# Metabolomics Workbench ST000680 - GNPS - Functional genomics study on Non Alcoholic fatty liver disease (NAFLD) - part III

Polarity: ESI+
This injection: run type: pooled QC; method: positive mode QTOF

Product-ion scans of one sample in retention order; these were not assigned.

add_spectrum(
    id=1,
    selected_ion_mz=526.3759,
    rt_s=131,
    mz=[526.3767, 509.4072, 509.1839, 508.3611, 491.3973, 453.1198, 397.0610, 327.2001, 223.0519, 186.0771, 185.0752, 184.0724, 133.0857],
    h=[100, 3, 66, 4, 2, 8, 2, 7, 3, 7, 11, 23, 1]
)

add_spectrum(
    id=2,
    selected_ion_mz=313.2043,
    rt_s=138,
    mz=[313.2073, 295.1947, 281.2609, 277.2090, 263.2439, 253.2465, 239.0781, 205.0861, 149.0237, 104.1144, 91.0556, 83.0877],
    h=[18, 100, 6, 4, 3, 5, 8, 31, 73, 2, 54, 2]
)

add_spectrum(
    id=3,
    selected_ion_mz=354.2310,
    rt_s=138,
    mz=[354.2310, 296.1970, 295.1952, 199.0949, 165.0913, 137.1303],
    h=[46, 10, 100, 6, 5, 5]
)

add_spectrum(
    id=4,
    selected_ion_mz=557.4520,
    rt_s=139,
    mz=[557.4540, 540.4242, 540.3450, 539.4576, 538.6078, 522.4317, 521.4095, 504.4333, 498.3085, 465.3704, 454.2782, 437.2043, 429.2672, 429.2446, 428.7564, 377.2061, 301.2175, 279.1287, 279.0874, 189.1676, 146.9825],
    h=[100, 9, 7, 11, 3, 1, 1, 6, 16, 1, 1, 1, 10, 2, 5, 1, 15, 2, 2, 2, 1]
)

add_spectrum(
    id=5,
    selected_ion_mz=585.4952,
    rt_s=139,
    mz=[568.4510, 555.3461, 554.3403, 550.4765, 527.3810, 526.3770, 372.2326, 371.2310, 327.1957, 290.2856, 221.1391, 178.1141, 177.1136, 134.0894, 133.0857, 89.0612],
    h=[38, 5, 12, 5, 73, 21, 92, 100, 6, 4, 5, 8, 22, 9, 32, 13]
)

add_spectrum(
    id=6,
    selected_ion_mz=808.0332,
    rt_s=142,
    mz=[808.0321, 546.3494, 487.2804, 104.1074],
    h=[24, 100, 21, 2]
)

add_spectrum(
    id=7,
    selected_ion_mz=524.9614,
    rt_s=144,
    mz=[522.7046, 507.3640, 506.3608, 447.2889, 341.3061, 258.1102, 185.0767, 184.0734, 166.0627, 125.0002, 104.1077, 86.0975],
    h=[3, 13, 39, 2, 6, 3, 5, 100, 3, 8, 20, 5]
)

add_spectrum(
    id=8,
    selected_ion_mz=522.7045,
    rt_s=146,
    mz=[506.3675, 505.4242, 505.3936, 505.3157, 504.4144, 504.3427, 501.3027, 500.8025, 492.3038, 491.8043, 487.4208, 487.3791, 486.4035, 477.2164, 469.3856, 468.3971, 460.2271, 459.2207, 459.2020, 403.2087, 258.1140, 244.1859, 184.0725, 136.9320, 125.0002, 104.1074, 88.1138, 86.0993],
    h=[25, 12, 9, 4, 38, 34, 15, 16, 8, 12, 5, 4, 7, 10, 4, 8, 5, 27, 6, 9, 4, 4, 100, 5, 5, 24, 7, 5]
)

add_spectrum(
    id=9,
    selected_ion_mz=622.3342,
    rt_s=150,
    mz=[622.3405, 605.4405, 604.4799, 587.4626, 586.4108, 563.3237, 563.3042, 562.4167, 562.3240, 546.3534, 506.3130, 503.2473, 459.2057, 447.2340, 417.3413, 399.3318, 399.3148, 356.1500, 354.1936, 344.2056, 341.0757, 341.0222, 327.0754, 279.1544, 236.9814, 184.0724, 104.1100, 104.1037],
    h=[100, 5, 1, 5, 2, 4, 5, 1, 11, 4, 2, 3, 2, 4, 3, 4, 1, 1, 1, 1, 1, 1, 4, 1, 1, 27, 2, 2]
)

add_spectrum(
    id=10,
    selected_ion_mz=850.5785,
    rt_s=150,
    mz=[850.5773, 791.4611, 791.4338, 790.3284, 667.4835, 667.4501, 660.2811, 659.2805, 568.3423, 546.3545, 509.2645, 487.2807, 465.2525, 465.2203, 214.1077, 213.0980, 184.0717],
    h=[100, 9, 2, 1, 1, 5, 2, 3, 3, 35, 2, 7, 4, 4, 1, 1, 1]
)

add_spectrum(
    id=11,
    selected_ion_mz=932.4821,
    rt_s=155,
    mz=[932.4885, 654.3322, 637.3068, 581.2446],
    h=[9, 42, 100, 11]
)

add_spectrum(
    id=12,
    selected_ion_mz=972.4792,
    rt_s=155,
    mz=[972.4836, 654.3331, 638.3073, 637.3062, 581.2442],
    h=[26, 31, 6, 100, 15]
)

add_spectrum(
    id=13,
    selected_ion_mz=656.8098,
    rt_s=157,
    mz=[656.8086, 654.3286, 640.3090, 639.3111, 637.3042, 583.2468, 582.2477, 581.2427, 527.1880, 526.1819, 525.1845],
    h=[15, 8, 4, 100, 51, 41, 11, 18, 8, 3, 3]
)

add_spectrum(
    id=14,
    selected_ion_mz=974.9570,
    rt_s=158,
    mz=[974.9590, 966.4468, 659.2873, 655.3353, 654.3339, 640.3280, 639.3101, 638.3130, 637.3058, 581.2435, 525.1828],
    h=[80, 5, 78, 3, 20, 2, 6, 8, 100, 17, 2]
)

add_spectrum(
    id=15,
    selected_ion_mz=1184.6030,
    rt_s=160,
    mz=[1184.6035, 654.3328, 637.3046, 548.2983, 531.2748, 411.1816, 397.2024, 119.0855],
    h=[56, 4, 11, 11, 100, 3, 5, 3]
)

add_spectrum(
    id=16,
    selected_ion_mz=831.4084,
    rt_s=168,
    mz=[831.4055, 553.2562],
    h=[20, 100]
)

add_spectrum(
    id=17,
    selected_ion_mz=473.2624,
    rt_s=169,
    mz=[473.2624, 456.3402, 438.3647, 307.2561, 301.1426, 88.1159, 59.0626],
    h=[100, 4, 3, 3, 4, 2, 19]
)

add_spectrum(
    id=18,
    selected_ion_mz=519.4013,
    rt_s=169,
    mz=[519.4051, 502.4096, 484.3679, 475.3615, 303.2307, 239.1638],
    h=[100, 2, 2, 1, 7, 14]
)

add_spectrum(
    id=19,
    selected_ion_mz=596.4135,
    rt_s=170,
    mz=[596.4201, 579.5259, 579.4917, 579.4661, 579.4534, 578.4774, 561.4828, 560.4751, 543.4802, 543.4625, 543.3754, 543.3537, 538.3802, 499.4008, 468.3583, 419.3814, 403.3606, 279.2463, 279.2333, 161.0598, 137.0585, 111.1197],
    h=[100, 7, 8, 2, 2, 7, 53, 11, 11, 2, 9, 4, 4, 3, 8, 2, 66, 2, 3, 2, 11, 2]
)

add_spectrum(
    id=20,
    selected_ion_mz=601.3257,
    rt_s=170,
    mz=[601.3340, 584.3724, 583.4848, 583.1072, 550.0358, 548.4514, 541.3554, 481.3564, 461.9603, 416.3620, 415.2655, 413.2704, 323.2876, 323.2750, 321.2480, 301.1377, 199.0195, 71.0618, 59.0631],
    h=[100, 2, 7, 4, 5, 2, 9, 3, 3, 4, 4, 3, 2, 5, 4, 3, 8, 28, 4]
)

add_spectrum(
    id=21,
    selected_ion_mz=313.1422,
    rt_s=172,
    mz=[313.1463, 296.2596, 296.1949, 295.2968, 295.2594, 281.2443, 212.1271, 205.0841, 149.0218, 121.0276, 91.0542, 69.0753],
    h=[64, 3, 3, 3, 3, 4, 2, 52, 100, 3, 79, 3]
)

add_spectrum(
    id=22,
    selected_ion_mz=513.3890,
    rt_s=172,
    mz=[513.3893, 504.8732, 496.2162, 478.3827, 453.3243, 453.2039, 453.1869, 414.3835, 402.0007, 392.7583, 384.2367, 327.1975, 301.1343, 269.2778, 267.1696, 240.2284, 223.1648, 221.1335, 177.9984, 177.1107, 155.0988, 133.0878, 124.0783, 89.0600, 59.0619],
    h=[100, 54, 4, 4, 7, 3, 3, 2, 3, 2, 6, 3, 3, 1, 1, 2, 1, 5, 3, 6, 1, 11, 1, 6, 6]
)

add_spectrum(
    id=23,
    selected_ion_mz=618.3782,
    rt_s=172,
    mz=[618.3766, 557.9615, 531.2672, 501.2879, 400.1869, 340.2585, 339.2520, 338.2368, 337.2466, 337.2289, 219.1757, 184.0715, 88.1124],
    h=[100, 1, 3, 1, 1, 5, 5, 2, 1, 3, 1, 2, 21]
)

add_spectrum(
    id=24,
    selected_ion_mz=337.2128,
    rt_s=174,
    mz=[337.2118, 279.0962, 216.9425, 213.0378, 59.0629],
    h=[62, 13, 4, 2, 100]
)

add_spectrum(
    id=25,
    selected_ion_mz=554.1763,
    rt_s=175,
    mz=[554.1730, 537.1502, 519.1418, 445.1242, 371.1018, 355.0706, 341.0175, 297.0839, 281.0512, 266.9983, 223.0630, 207.0320],
    h=[35, 11, 6, 2, 100, 64, 3, 6, 21, 17, 25, 10]
)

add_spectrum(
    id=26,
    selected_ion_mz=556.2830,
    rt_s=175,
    mz=[539.2546, 539.1475, 521.1385, 505.1135, 483.1937, 373.0994, 372.1024, 371.1042, 357.0684, 356.0728, 355.0666, 343.0147, 299.0825, 283.0494, 282.0505, 281.0518, 268.9957, 268.0023, 266.9991, 231.0781, 225.0605, 224.0637, 223.0627, 209.0290, 208.0319, 207.0297, 175.0122, 159.0795],
    h=[77, 16, 8, 4, 6, 100, 22, 34, 68, 16, 20, 3, 4, 14, 7, 10, 12, 5, 11, 3, 10, 7, 17, 6, 3, 7, 3, 11]
)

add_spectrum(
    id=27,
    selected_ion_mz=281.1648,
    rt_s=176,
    mz=[281.1646, 265.0284, 263.2343, 207.0905, 206.0852, 205.0918, 196.1423, 151.0281, 150.0265, 149.0223, 123.0341, 122.0311, 121.0252],
    h=[28, 5, 3, 28, 11, 5, 2, 100, 88, 59, 2, 3, 5]
)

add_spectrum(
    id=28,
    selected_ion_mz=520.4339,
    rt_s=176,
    mz=[520.4362, 504.1071, 503.4171, 503.3294, 503.3014, 485.4108, 485.3842, 476.3840, 467.3838, 467.3732, 415.0428, 393.3092, 341.0251, 282.0450, 281.0481, 279.2488, 279.2356, 271.1756, 240.1616, 239.1596, 233.2191, 223.1740, 205.1646, 181.1238, 161.1361, 147.0618, 135.1173, 121.0996],
    h=[80, 11, 100, 13, 13, 20, 13, 6, 9, 10, 6, 6, 7, 18, 22, 5, 9, 9, 12, 15, 4, 12, 10, 6, 9, 5, 9, 7]
)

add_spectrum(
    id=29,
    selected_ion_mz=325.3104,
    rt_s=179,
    mz=[325.3097, 307.3093, 275.2675, 251.1972, 183.1112, 150.0242, 149.0209, 88.1239, 88.1135, 59.0657, 57.0724],
    h=[100, 8, 4, 11, 3, 9, 21, 7, 20, 5, 11]
)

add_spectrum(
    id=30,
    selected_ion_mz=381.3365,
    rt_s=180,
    mz=[381.3372, 363.3539, 346.2039, 321.2147, 298.1679, 260.9562, 139.0796, 137.0926, 103.1307, 102.1284, 84.0831, 60.0834],
    h=[100, 51, 6, 35, 15, 14, 4, 10, 36, 92, 5, 12]
)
